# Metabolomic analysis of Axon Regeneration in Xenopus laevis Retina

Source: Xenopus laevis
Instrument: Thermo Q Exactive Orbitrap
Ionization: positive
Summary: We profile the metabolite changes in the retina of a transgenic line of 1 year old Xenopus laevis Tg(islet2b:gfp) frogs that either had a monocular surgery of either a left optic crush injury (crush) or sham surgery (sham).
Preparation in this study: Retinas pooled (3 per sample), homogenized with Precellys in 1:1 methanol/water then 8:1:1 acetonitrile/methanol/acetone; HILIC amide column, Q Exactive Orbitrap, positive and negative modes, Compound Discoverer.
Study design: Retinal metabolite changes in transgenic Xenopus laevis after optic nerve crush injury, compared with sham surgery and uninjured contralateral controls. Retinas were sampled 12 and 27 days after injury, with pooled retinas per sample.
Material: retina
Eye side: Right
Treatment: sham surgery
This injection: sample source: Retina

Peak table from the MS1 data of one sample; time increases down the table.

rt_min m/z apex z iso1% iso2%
2.65 214.252 1.3e5 - - -
2.65 91.054 1.3e5 - - -
2.65 302.283 1.3e5 - - -
2.65 242.247 1.3e5 - - -
2.65 349.328 1.3e5 - - -
2.65 433.282 1.3e5 - - -
2.65 92.946 1.2e5 - - -
2.65 232.205 1.2e5 - - -
2.65 277.113 1.1e5 - - -
2.65 433.240 1.1e5 - - -
2.65 321.130 1.1e5 - - -
2.65 179.069 1.0e5 - - -
2.66 282.190 3.2e5 - - -
2.66 83.053 1.4e5 - - -
2.66 172.169 1.3e5 - - -
2.66 195.098 1.2e5 - - -
2.66 79.042 1.2e5 - - -
2.68 83.069 1.7e5 - - -
2.70 159.027 5.4e5 - - -
2.70 183.106 5.1e5 - - -
2.70 137.043 3.4e5 - - -
2.70 156.138 1.9e5 - - -
2.70 210.134 1.4e5 - - -
2.70 183.100 1.3e5 - - -
2.70 810.504 1.2e5 1 62 -
2.72 273.083 8.3e5 1 10 -
2.72 138.042 6.9e5 - - -
2.72 812.520 1.5e5 1 61 -
2.72 96.058 1.1e5 - - -
2.72 574.312 1.0e5 - - -
2.73 124.082 4.3e5 - - -
2.73 108.068 1.1e5 - - -
2.75 84.058 8.4e5 - - -
2.75 748.525 1.7e5 - - -
2.75 814.536 1.1e5 - - -
2.77 137.049 2.5e5 - - -
2.80 314.340 1.8e5 - - -
2.82 790.536 5.8e5 1 51 -
2.82 764.520 5.0e5 1 48 29
2.82 792.552 4.9e5 1 51 -
2.82 241.169 3.8e5 - - -
2.82 528.328 2.9e5 1 37 -
2.82 226.158 2.2e5 - - -
2.82 338.260 2.1e5 - - -
2.82 192.174 1.9e5 - - -
2.82 788.520 1.7e5 - - -
2.82 155.069 1.5e5 - - -
2.82 207.185 1.2e5 - - -
2.82 762.504 1.2e5 - - -
2.82 345.180 1.2e5 - - -
2.82 137.049 1.1e5 - - -
2.82 841.553 1.1e5 - - -
2.82 738.504 1.0e5 - - -
2.86 351.200 1.7e5 - - -
2.86 210.169 1.4e5 - - -
2.86 94.053 1.4e5 - - -
2.87 279.130 1.9e5 - - -
2.89 155.154 5.3e5 - - -
2.89 227.124 2.8e5 - - -
2.91 428.372 3.8e5 1 27 -
2.91 83.056 2.8e5 - - -
2.91 165.078 1.2e5 - - -
2.94 906.597 8.0e5 1 58 -
2.94 97.617 5.1e5 - - -
2.96 134.081 1.6e5 - - -
2.96 83.053 1.5e5 - - -
2.98 854.567 1.2e6 1 50 -
2.98 852.551 1.2e6 1 54 -
2.98 830.567 3.5e5 - - -
3.00 832.582 1.1e6 1 54 -
3.01 804.551 1.3e6 1 55 -
3.01 336.273 1.1e5 - - -
3.03 132.102 1.1e6 - - -
3.03 88.112 9.2e5 - - -
3.03 314.304 8.9e5 1 20 -
3.03 212.143 8.3e5 1 16 -
3.03 282.315 8.3e5 - - -
3.03 227.154 6.8e5 1 14 -
3.03 233.200 6.7e5 1 24 -
3.03 79.990 6.2e5 - - -
3.03 169.169 5.4e5 - - -
3.03 312.289 5.4e5 - - -
3.03 118.086 4.8e5 - - -
3.03 318.278 4.7e5 - - -
3.03 296.294 4.0e5 - - -
3.03 178.158 3.8e5 - - -
3.03 270.278 3.6e5 - - -
3.03 316.320 3.6e5 - - -
3.03 808.571 3.5e5 - - -
3.03 115.123 2.6e5 - - -
3.03 183.185 2.6e5 - - -
3.03 127.123 2.4e5 - - -
3.03 160.133 2.4e5 - - -
3.03 334.286 2.3e5 - - -
3.03 222.184 2.2e5 - - -
3.03 167.154 2.1e5 - - -
3.03 172.169 2.1e5 - - -
3.03 101.107 2.1e5 - - -
3.03 347.313 2.1e5 - - -
3.03 273.166 2.0e5 - - -
